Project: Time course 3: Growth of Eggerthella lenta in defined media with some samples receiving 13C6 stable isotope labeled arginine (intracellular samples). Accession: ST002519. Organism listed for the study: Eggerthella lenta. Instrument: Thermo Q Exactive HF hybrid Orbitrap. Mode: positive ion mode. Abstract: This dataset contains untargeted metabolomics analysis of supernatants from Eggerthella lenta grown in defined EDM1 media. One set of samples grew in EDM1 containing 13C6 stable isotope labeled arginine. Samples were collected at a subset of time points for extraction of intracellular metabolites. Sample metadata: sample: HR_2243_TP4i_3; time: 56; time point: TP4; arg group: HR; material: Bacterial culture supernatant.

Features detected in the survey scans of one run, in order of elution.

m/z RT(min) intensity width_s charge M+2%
391.7963 1.19 1.0e5 6 - -
173.9850 1.19 1.0e5 6 - -
462.7283 1.19 1.0e5 5 - -
235.0263 1.19 9.7e4 3 - -
97.9651 1.19 9.5e4 10 - -
314.8502 1.19 9.3e4 26 - -
540.7248 1.19 8.6e4 3 - -
309.8955 1.19 8.5e4 14 - -
284.8968 1.19 7.1e4 4 - -
161.9735 1.19 6.6e4 2 - -
197.1668 1.19 6.1e4 7 - -
82.2290 1.19 5.9e4 2 - -
610.6534 1.19 5.6e4 3 - -
182.9929 1.20 4.1e5 9 - -
188.9790 1.20 3.5e5 60 - -
130.9667 1.20 3.4e5 15 - -
464.7232 1.20 3.3e5 7 - -
214.1431 1.20 2.6e5 2 - -
318.8868 1.20 2.4e5 6 - -
432.8228 1.20 2.0e5 7 - -
196.1798 1.20 1.9e5 9 - -
131.9744 1.20 1.7e5 8 - -
390.7978 1.20 1.6e5 7 - -
182.9408 1.20 1.5e5 4 - -
143.9812 1.20 1.4e5 8 - -
233.9151 1.20 1.4e5 7 - -
119.0898 1.20 1.2e5 5 - -
437.7965 1.20 1.1e5 6 - -
393.7952 1.20 8.8e4 5 - -
437.8157 1.20 8.4e4 4 - -
196.1195 1.20 8.0e4 18 - -
75.0936 1.20 8.0e4 5 - -
293.8827 1.20 7.7e4 5 - -
297.9176 1.20 7.1e4 4 - -
127.1231 1.20 7.0e4 4 - -
82.2277 1.20 5.9e4 10 - -
299.9131 1.20 5.4e5 6 - -
108.0810 1.20 5.1e5 3 - -
200.9963 1.20 5.0e5 10 - -
158.9490 1.20 4.1e5 8 - -
327.9186 1.20 3.3e5 14 - -
160.9729 1.20 2.1e5 15 - -
182.9986 1.20 1.9e5 11 - -
71.9710 1.20 1.8e5 9 - -
407.8243 1.20 1.7e5 6 - -
276.8973 1.20 1.4e5 6 - -
277.8605 1.20 1.4e5 7 - -
226.0123 1.20 1.3e5 7 - -
258.8863 1.20 1.3e5 5 - -
362.8029 1.20 1.2e5 6 - -
214.0501 1.20 1.1e5 3 - -
155.9745 1.20 1.1e5 19 - -
197.9802 1.20 9.8e4 6 - -
363.7897 1.20 9.5e4 5 - -
245.8658 1.20 8.9e4 5 - -
141.9715 1.20 8.0e4 6 - -
262.8775 1.20 7.1e4 5 - -
214.0288 1.21 3.7e5 6 - -
201.9917 1.21 2.9e5 7 - -
357.8238 1.21 2.3e5 6 - -
144.9770 1.21 2.3e5 5 - -
505.7498 1.21 2.2e5 5 - -
174.9534 1.21 2.1e5 9 - -
536.7280 1.21 1.5e5 5 - -
313.9291 1.21 1.4e5 32 - -
110.5218 1.21 1.3e5 3 - -
114.9671 1.21 1.3e5 22 - -
304.9028 1.21 1.3e5 10 - -
537.7269 1.21 1.2e5 5 - -
651.6803 1.21 1.2e5 5 - -
400.8458 1.21 1.1e5 5 - -
201.9763 1.21 1.0e5 6 - -
331.9162 1.21 9.8e4 11 - -
183.0014 1.21 9.7e4 7 - -
144.9627 1.21 8.0e4 34 - -
70.9420 1.21 7.7e4 11 - -
482.8396 1.22 3.0e5 2 - -
163.9908 1.22 2.6e5 5 - -
375.9409 1.22 2.4e5 2 - -
277.0281 1.22 2.2e5 1 - -
454.8449 1.22 1.3e5 4 - -
98.0137 1.22 1.2e5 5 - -
250.0163 1.23 3.7e5 2 - -
336.9093 1.23 1.6e5 2 - -
115.9795 1.23 1.4e5 9 - -
108.5177 1.23 9.3e4 2 - -
109.0225 1.23 6.8e4 4 - -
89.5069 1.24 6.2e5 5 - -
140.1072 1.24 4.1e5 4 - -
160.9647 1.24 3.5e5 7 - -
114.1126 1.24 2.4e5 7 - -
99.0139 1.24 2.3e5 4 - -
366.7988 1.24 2.1e5 7 - -
87.0042 1.24 1.7e5 4 - -
147.9522 1.24 1.5e5 10 - -
122.9641 1.24 1.4e5 5 - -
187.9849 1.24 1.4e5 15 - -
360.8212 1.24 1.2e5 7 - -
336.8032 1.24 1.1e5 6 - -
368.7940 1.24 8.6e4 5 - -
228.1052 1.24 8.5e4 10 - -
99.1000 1.24 6.2e4 6 - -
181.1390 1.24 5.3e4 4 - -
128.9510 1.25 6.4e5 15 - -
359.9466 1.25 2.9e5 3 - -
214.0673 1.25 2.7e5 4 - -
400.9736 1.25 2.6e5 3 - -
97.5145 1.25 2.3e5 6 - -
100.5101 1.25 1.8e5 7 - -
141.9904 1.25 1.6e5 6 - -
140.9669 1.25 1.4e5 11 - -
190.9788 1.25 9.7e4 18 - -
240.0321 1.25 7.6e4 2 - -
99.0917 1.25 5.5e4 7 - -
320.8817 1.25 5.8e5 2 - -
196.1591 1.25 2.2e5 11 - -
141.9280 1.25 1.4e5 17 - -
448.3381 1.25 1.4e5 3 - -
116.9518 1.25 1.3e5 19 - -
110.5219 1.25 1.0e5 8 - -
97.9652 1.25 9.4e4 2 - -
148.1122 1.25 8.3e4 10 - -
93.0740 1.25 6.4e4 11 - -
271.0168 1.26 4.8e5 2 - -
115.0886 1.26 3.7e5 7 - -
130.0654 1.26 2.8e5 2 - -
169.9774 1.26 2.1e5 11 - -
197.1673 1.26 8.1e4 17 - -
136.0217 1.26 7.7e4 10 - -
226.1647 1.26 6.6e4 3 - -
110.0603 1.26 5.5e4 10 - -
400.8221 1.27 1.1e5 8 - -
195.1229 1.27 9.8e4 3 - -
104.0707 1.27 9.0e4 19 - -
113.7487 1.27 8.9e4 7 - -
212.1286 1.27 8.2e4 5 - -
97.0762 1.27 8.1e4 8 - -
272.2224 1.28 8.0e4 2 - -
190.1231 1.29 6.8e4 15 - -
144.9504 1.30 7.6e4 28 - -
156.1021 1.30 6.3e4 6 - -
161.9735 1.30 5.7e4 21 - -
223.1546 1.31 2.3e5 3 - -
291.9992 1.31 1.1e5 5 - -
217.0980 1.31 9.2e4 15 - -
117.0740 1.31 6.8e4 8 - -
113.0711 1.31 6.7e4 5 - -
139.9926 1.31 6.5e4 2 - -
141.9534 1.32 3.1e5 4 - -
209.9460 1.32 1.4e5 8 - -
501.8068 1.32 1.4e5 4 - -
408.7878 1.32 1.1e5 28 - -
248.9778 1.32 1.1e5 4 - -
141.9912 1.32 8.4e4 5 - -
156.9862 1.32 8.1e4 3 - -
119.0715 1.32 5.7e4 10 - -
115.9595 1.33 1.4e5 3 - -
373.8873 1.33 1.1e5 6 - -
133.9270 1.33 5.1e4 2 - -
289.2489 1.33 5.2e5 2 - -
355.8767 1.33 2.6e5 5 - -
394.9077 1.33 9.3e4 4 - -
464.8905 1.33 9.2e4 3 - -
118.1228 1.33 7.6e4 11 - -
159.0268 1.33 5.9e4 22 - -
339.1370 1.34 1.9e5 2 - -
215.1052 1.34 1.4e5 5 - -
208.1699 1.34 1.1e5 3 - -
398.9039 1.34 9.7e4 4 - -
75.0936 1.34 8.1e4 32 - -
200.0743 1.34 6.9e4 4 - -
220.1328 1.34 6.9e4 7 - -
182.0222 1.34 6.5e4 6 - -
141.9453 1.34 6.4e4 5 - -
73.0843 1.34 6.0e4 6 - -
158.9981 1.34 4.4e4 5 - -
309.2540 1.35 1.4e5 5 - -
327.1741 1.35 1.4e5 9 - -
112.0181 1.35 1.3e5 16 - -
99.0139 1.35 1.3e5 3 - -
99.9692 1.35 1.1e5 10 - -
214.1226 1.35 9.1e4 3 - -
109.0226 1.35 7.9e4 7 - -
214.1297 1.35 7.3e4 8 - -
178.9907 1.35 4.4e4 4 - -
111.0204 1.36 3.6e5 45 - -
155.1181 1.36 8.4e4 9 - -
313.1439 1.36 8.1e4 11 - -
311.2696 1.36 7.0e4 4 - -
393.2862 1.36 6.1e4 4 - -
482.4052 1.37 5.7e4 7 - -
195.1128 1.37 5.7e4 7 - -
114.0973 1.38 3.9e5 6 3 -
114.0709 1.38 1.1e5 4 - -
74.0939 1.38 1.0e5 6 - -
184.1812 1.38 4.8e4 8 - -
326.0929 1.39 4.1e5 5 1 43
107.0731 1.39 1.5e5 5 - -
186.1685 1.39 5.1e4 5 - -
165.1391 1.39 4.8e4 7 - -
